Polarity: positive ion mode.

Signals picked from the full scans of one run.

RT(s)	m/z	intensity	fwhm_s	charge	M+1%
54	344.058	6.9e3	6	-	-
54	322.076	5.7e3	5	-	-
54	190.014	4.5e3	4	-	-
54	464.073	3.7e3	3	1	29
54	173.029	1.8e4	4	1	18
54	203.026	1.5e4	2	-	-
54	202.038	9.3e3	4	-	-
54	240.975	8.8e3	2	-	-
54	360.024	6.0e3	6	1	19
54	184.028	4.2e3	2	-	-
54	351.096	4.2e3	2	-	-
55	330.999	9.7e3	3	-	-
55	240.972	9.2e3	4	-	-
55	205.995	7.8e3	4	-	-
55	204.979	6.3e3	4	-	-
55	207.017	6.0e3	3	-	-
55	166.017	6.0e3	3	-	-
55	187.048	5.8e3	1	-	-
55	345.016	5.0e3	3	-	-
55	265.056	4.9e3	2	-	-
55	124.990	4.8e3	3	-	-
55	382.964	4.4e3	3	-	-
55	315.025	3.6e3	4	-	-
55	236.073	2.3e4	4	-	-
55	86.096	1.3e4	3	1	7
55	132.102	1.2e4	3	-	-
55	272.960	1.2e4	5	-	-
55	189.521	5.3e3	6	-	-
56	248.149	1.7e4	8	1	13
57	241.976	3.7e3	7	-	-
57	218.151	8.9e3	22	-	-
57	220.023	5.8e3	6	-	-
57	236.073	2.4e4	3	-	-
57	257.975	5.3e3	4	-	-
58	165.047	8.9e3	64	-	-
58	176.037	7.9e3	4	-	-
58	176.553	3.6e3	3	-	-
58	126.991	4.2e3	14	-	-
58	339.075	3.9e3	4	-	-
60	318.018	3.7e3	4	-	-
60	234.065	6.9e3	4	-	-
60	347.150	6.0e3	3	1	24
60	301.145	5.9e3	3	-	-
60	200.076	5.3e3	4	-	-
60	275.090	5.2e3	2	-	-
60	319.153	5.0e3	3	-	-
60	300.007	7.1e3	4	-	-
60	385.128	4.0e3	7	-	-
61	232.029	4.3e3	2	-	-
61	198.939	2.2e4	1	-	-
61	77.037	2.0e4	2	-	-
61	136.073	1.4e4	2	-	-
61	350.831	1.3e4	2	-	-
61	259.987	6.6e3	2	-	-
61	101.950	6.1e3	58	-	-
61	199.188	4.7e3	77	-	-
62	339.081	5.8e3	3	-	-
63	261.901	3.6e3	14	1	20
64	130.017	3.9e3	3	-	-
64	272.933	4.4e3	4	-	-
66	189.007	1.0e4	4	-	-
66	239.966	3.6e3	13	-	-
67	255.942	8.0e3	11	-	-
67	158.962	8.2e3	13	-	-
67	126.990	4.1e3	8	-	-
68	257.979	6.7e3	4	-	-
68	255.010	3.8e3	5	-	-
68	195.967	5.8e3	3	-	-
69	130.967	1.6e4	85	-	-
69	137.970	3.6e3	15	-	-
69	158.961	8.4e3	15	-	-
69	255.945	9.3e3	9	-	-
70	126.993	4.8e3	8	-	-
70	185.023	6.4e3	30	-	-
70	175.048	6.7e3	5	-	-
71	185.115	6.3e3	8	-	-
71	185.562	3.6e3	15	-	-
71	236.995	4.4e3	3	-	-
71	325.918	4.0e3	48	-	-
71	279.910	3.7e3	15	-	-
72	218.974	5.0e3	14	-	-
73	357.078	3.7e3	32	-	-
74	195.963	5.6e3	22	-	-
74	272.933	5.1e3	8	-	-
74	182.984	4.2e3	29	-	-
74	136.062	1.3e4	5	-	-
74	153.065	4.4e3	5	-	-
75	290.085	7.6e3	5	-	-
75	232.927	6.8e3	10	-	-
75	145.001	4.3e3	40	-	-
75	255.006	3.8e3	2	-	-
75	130.016	3.8e3	3	-	-
76	257.979	7.1e3	6	-	-
76	146.976	3.7e3	20	-	-
76	348.068	3.6e3	4	-	-
76	348.073	4.0e3	6	-	-
77	274.965	3.7e3	12	-	-
77	137.972	3.7e3	7	-	-
77	126.991	5.0e3	8	-	-
78	220.166	3.7e3	12	-	-
79	111.009	5.5e3	106	-	-
79	126.994	4.9e3	8	-	-
79	289.927	4.5e3	35	-	-
79	129.980	4.5e3	31	-	-
80	272.936	5.2e3	2	-	-
80	112.006	5.6e3	77	-	-
81	185.115	6.4e3	4	-	-
81	218.974	4.6e3	8	-	-
81	145.006	4.2e3	11	-	-
81	257.975	7.7e3	17	-	-
81	232.927	7.3e3	13	-	-
82	185.559	3.5e3	7	-	-
82	218.977	4.5e3	3	-	-
82	215.092	8.0e3	116	-	-
82	220.166	3.7e3	3	1	14
83	274.968	3.8e3	3	-	-
84	255.010	3.6e3	5	-	-
85	139.987	5.6e3	61	-	-
86	182.987	3.6e3	2	-	-
87	322.052	4.8e3	8	-	-
87	388.041	4.0e3	7	1	19
87	306.081	1.4e4	7	-	-
87	229.152	7.9e3	5	1	19
88	159.027	1.8e4	8	-	-
88	284.099	9.2e3	6	-	-
88	237.989	5.0e3	4	-	-
88	193.006	5.0e3	2	-	-
88	371.050	9.2e3	7	-	-
88	119.035	8.9e3	6	-	-
88	269.086	5.6e3	3	-	-
88	412.077	5.1e3	7	1	36
88	574.156	5.0e3	4	1	31
88	429.065	4.8e3	6	1	19
88	154.021	4.8e3	6	-	-
88	482.996	3.8e3	6	1	28
88	220.999	2.1e4	6	-	-
88	229.155	8.3e3	2	-	-
88	193.003	5.5e3	7	-	-
88	370.029	4.8e3	6	-	-
89	129.980	3.8e3	1	-	-
90	185.562	3.8e3	8	-	-
91	141.000	2.5e4	7	-	-
91	77.037	2.1e4	1	-	-
91	375.191	1.8e4	2	-	-
91	198.939	1.7e4	1	-	-
91	163.025	1.6e4	2	-	-
91	188.916	1.5e4	3	-	-
91	220.872	1.3e4	2	-	-
91	231.907	1.2e4	33	-	-
91	350.830	1.2e4	2	-	-
91	302.930	5.4e3	7	-	-
91	216.951	4.2e3	2	-	-
91	361.864	3.9e3	1	-	-
92	255.945	1.1e4	14	-	-
92	218.974	5.6e3	28	-	-
92	307.907	4.2e3	42	-	-
92	357.081	3.5e3	4	-	-
92	185.023	6.8e3	10	-	-
92	176.555	5.0e3	37	-	-
93	130.016	4.0e3	4	-	-
93	129.979	4.5e3	8	-	-
94	195.965	5.0e3	3	-	-
94	145.005	3.8e3	4	-	-
94	290.946	8.8e3	39	-	-
95	239.966	4.2e3	12	-	-
96	255.006	3.8e3	3	-	-
96	255.945	8.2e3	2	-	-
96	255.942	8.4e3	5	-	-
97	185.114	6.5e3	9	-	-
97	272.933	5.9e3	23	-	-
99	231.907	6.0e3	5	-	-
99	195.961	5.1e3	37	-	-
102	162.007	5.5e3	60	-	-
103	185.559	3.8e3	23	-	-
103	290.945	1.0e4	19	-	-
103	274.965	4.4e3	37	-	-
103	130.016	4.3e3	8	-	-
103	357.077	4.2e3	10	-	-
104	79.018	8.5e3	53	-	-
104	255.942	8.3e3	2	-	-
104	145.002	4.9e3	24	-	-
104	289.927	4.0e3	14	-	-
104	118.122	1.2e4	51	-	-
104	167.011	8.3e3	4	-	-
104	187.056	6.9e3	53	-	-
104	88.024	3.8e3	26	-	-
104	159.969	1.1e4	77	-	-
104	257.975	8.0e3	30	-	-
104	272.936	5.0e3	4	-	-
105	203.034	1.0e4	53	-	-
105	273.951	1.4e4	3	-	-
105	139.985	5.6e3	3	-	-
106	220.023	8.1e3	51	-	-
106	293.074	4.3e3	4	-	-
106	188.066	2.5e4	4	1	9
107	134.117	1.4e4	8	1	7
107	255.945	9.9e3	9	-	-
107	273.954	1.3e4	27	-	-
109	417.203	4.5e3	2	2	39
110	160.987	1.7e4	180	-	-
110	246.206	2.5e4	3	-	-
110	336.177	4.8e3	3	-	-
110	192.065	4.4e3	3	-	-
110	289.932	3.8e3	2	-	-
111	126.102	3.5e3	53	-	-
111	309.665	9.1e3	2	2	49
111	351.166	8.6e3	2	-	-
111	241.979	3.6e3	2	-	-
112	271.670	4.2e3	2	-	-
112	346.036	1.4e4	2	2	25
112	355.037	1.2e4	2	2	22
112	542.070	9.6e3	3	-	-
112	327.060	9.2e3	2	-	-
112	236.999	4.4e3	3	-	-
112	310.174	4.3e3	8	-	-
112	630.079	4.3e3	3	-	-
112	388.009	4.2e3	2	2	32
112	338.049	3.6e3	2	-	-
112	167.013	1.1e4	52	-	-
112	136.061	1.1e4	3	-	-
112	112.050	9.1e3	2	-	-
112	272.933	6.0e3	9	-	-
112	653.108	5.5e3	2	-	-
112	241.976	3.6e3	3	-	-
113	152.056	1.3e4	3	-	-
113	354.028	6.7e3	2	2	29
113	124.086	5.2e3	6	-	-
113	153.039	5.1e3	2	-	-
113	263.068	1.8e4	4	-	-
113	391.672	4.2e3	2	-	-
114	738.371	6.8e3	2	1	33
114	716.393	6.6e3	2	-	-
114	358.705	5.2e3	3	-	-
114	669.099	4.9e3	3	1	23
114	245.058	4.5e3	3	-	-
114	234.062	5.9e3	3	-	-
114	358.700	4.3e3	3	-	-
114	149.060	2.5e4	3	1	11
114	91.054	1.5e4	2	1	9
114	102.046	1.5e4	2	-	-
114	369.111	1.3e4	2	1	19
114	267.029	1.3e4	3	-	-
114	333.991	1.0e4	3	1	16
114	119.072	1.0e4	3	-	-
114	93.070	8.7e3	2	-	-
114	204.034	8.5e3	3	-	-
114	77.038	8.3e3	3	-	-
114	188.066	7.8e3	3	-	-
114	302.001	7.5e3	3	-	-
114	234.059	6.7e3	3	-	-
114	654.095	5.6e3	2	1	28
114	117.056	4.2e3	3	-	-
114	351.999	3.9e3	3	-	-
114	391.093	3.7e3	2	-	-
114	246.206	2.3e4	3	-	-
114	453.064	4.7e3	2	-	-
114	272.021	4.4e3	3	-	-
115	281.113	5.4e3	3	-	-
115	210.052	4.2e3	3	-	-
115	461.482	4.1e3	3	-	-
116	320.095	2.4e4	2	-	-
116	367.148	1.3e4	2	1	18
116	306.052	4.2e3	2	-	-
116	336.069	4.1e3	2	-	-
116	461.731	4.1e3	1	-	-
116	244.165	4.9e3	2	-	-
116	236.999	4.2e3	2	-	-
116	443.773	3.8e3	2	2	63
117	593.302	5.2e3	3	1	37
117	216.194	8.3e3	2	-	-
117	364.703	7.0e3	2	2	46
117	257.975	6.8e3	7	-	-
117	232.927	6.0e3	2	-	-
117	126.991	5.1e3	9	-	-
118	250.093	1.1e4	1	-	-
118	342.167	7.2e3	2	-	-
118	240.099	5.5e3	2	-	-
118	488.234	2.2e4	2	-	-
118	263.596	8.8e3	2	-	-
118	574.126	8.2e3	2	-	-
118	316.049	5.2e3	3	-	-
118	306.542	5.0e3	2	-	-
119	408.219	1.2e4	2	2	42
119	255.945	1.1e4	4	-	-
119	487.236	8.7e3	2	2	53
119	520.208	6.9e3	2	2	47
119	430.204	3.6e3	2	-	-
119	509.218	1.1e4	2	2	48
119	487.242	7.5e3	3	2	61
120	218.974	5.2e3	7	-	-
120	145.006	3.8e3	6	-	-
120	364.874	2.0e4	2	3	59
121	126.989	5.5e3	3	-	-
121	198.939	2.0e4	1	-	-
121	188.919	1.6e4	2	-	-
121	88.955	1.5e4	2	-	-
121	231.907	1.1e4	34	-	-
121	259.990	1.1e4	2	-	-
121	416.211	1.0e4	3	-	-
121	77.037	1.0e4	1	-	-
121	337.200	7.8e3	1	-	-
121	86.095	4.1e3	3	-	-
121	236.073	9.9e3	2	-	-
121	182.986	3.7e3	6	-	-
122	430.228	1.4e4	1	1	24
122	334.647	9.8e3	3	-	-
122	630.343	7.2e3	2	-	-
122	517.262	5.8e3	2	-	-
122	342.061	4.8e3	3	-	-
122	201.123	4.7e3	2	-	-
122	329.673	4.6e3	2	-	-
122	302.122	4.0e3	3	-	-
122	297.803	6.0e3	2	-	-
122	407.687	4.3e3	2	2	48
122	348.102	4.8e3	2	-	-
123	472.237	7.7e3	2	1	26
123	324.676	4.6e3	2	-	-
123	187.097	9.6e3	1	2	28
123	390.211	4.9e3	2	-	-
123	137.045	3.7e3	2	-	-
123	236.070	8.7e3	22	-	-
124	358.697	1.3e4	2	2	41
124	446.910	5.5e3	2	-	-
124	447.239	4.1e3	3	-	-
124	335.431	4.1e3	2	-	-
124	448.236	3.8e3	3	-	-
124	295.129	6.8e3	2	-	-
124	481.210	4.0e3	3	2	52
124	370.208	3.9e3	2	-	-
124	236.995	4.7e3	4	-	-
124	360.200	3.7e3	3	-	-
124	187.055	3.7e3	16	-	-
125	118.122	7.6e3	22	-	-
125	165.047	7.0e3	8	2	22
125	218.977	5.4e3	3	-	-
125	360.205	3.9e3	2	-	-
125	185.023	8.4e3	32	-	-
125	405.159	5.3e3	2	1	31
125	427.142	1.9e4	1	1	20
125	154.990	6.7e3	164	-	-
125	403.716	3.8e3	2	-	-
125	112.005	3.8e3	127	-	-
126	510.257	6.1e3	1	-	-
126	375.869	4.9e3	2	3	51
126	302.193	4.5e3	2	-	-
126	218.106	2.0e4	2	-	-
126	255.945	1.3e4	6	-	-
126	290.945	8.1e3	87	-	-
126	331.135	6.0e3	2	-	-
126	383.026	4.2e3	3	-	-
127	220.117	1.0e4	2	-	-
127	195.123	6.7e3	2	-	-
127	233.077	5.4e3	2	-	-
127	241.976	3.6e3	3	-	-
127	257.979	7.0e3	6	-	-
127	274.965	3.8e3	9	-	-
128	262.130	1.6e4	2	-	-
128	182.984	3.6e3	43	-	-
128	327.161	8.1e3	2	-	-
128	232.927	7.4e3	8	-	-
128	252.071	5.5e3	2	-	-
128	176.554	5.4e3	265	-	-
128	169.045	4.8e3	152	-	-
128	413.699	4.3e3	2	-	-
129	128.019	1.7e4	111	-	-
129	406.199	1.3e4	2	2	40
129	255.942	1.3e4	26	-	-
129	344.683	7.8e3	2	2	40
129	390.210	5.6e3	2	-	-
129	236.999	5.0e3	6	-	-
129	283.788	4.5e3	2	-	-
129	347.851	2.3e4	2	3	52
129	521.267	1.3e4	2	2	53
129	247.128	1.1e4	2	-	-
129	407.213	8.5e3	2	2	43
129	360.499	8.3e3	2	-	-
129	257.975	6.8e3	6	-	-
129	424.193	5.3e3	2	2	56
129	461.245	4.9e3	2	1	29
129	201.124	4.1e3	3	-	-
129	425.179	3.6e3	2	-	-
130	267.169	6.2e3	2	-	-
130	274.968	3.7e3	3	-	-
130	506.262	1.9e4	2	-	-
130	506.662	1.9e4	2	-	-
130	632.822	1.4e4	2	-	-
130	632.571	9.7e3	2	2	105
130	422.218	9.1e3	2	3	39
130	506.864	8.9e3	2	-	-
130	390.204	7.5e3	2	3	63
130	633.327	5.2e3	3	-	-
130	642.307	4.5e3	2	-	-
130	333.210	4.3e3	2	-	-
130	507.066	4.3e3	3	-	-
130	514.055	3.9e3	3	-	-
130	513.855	3.6e3	2	-	-
131	272.169	5.2e3	2	-	-
131	129.979	5.1e3	35	-	-
131	422.384	5.2e3	3	-	-
131	302.123	7.1e3	2	-	-
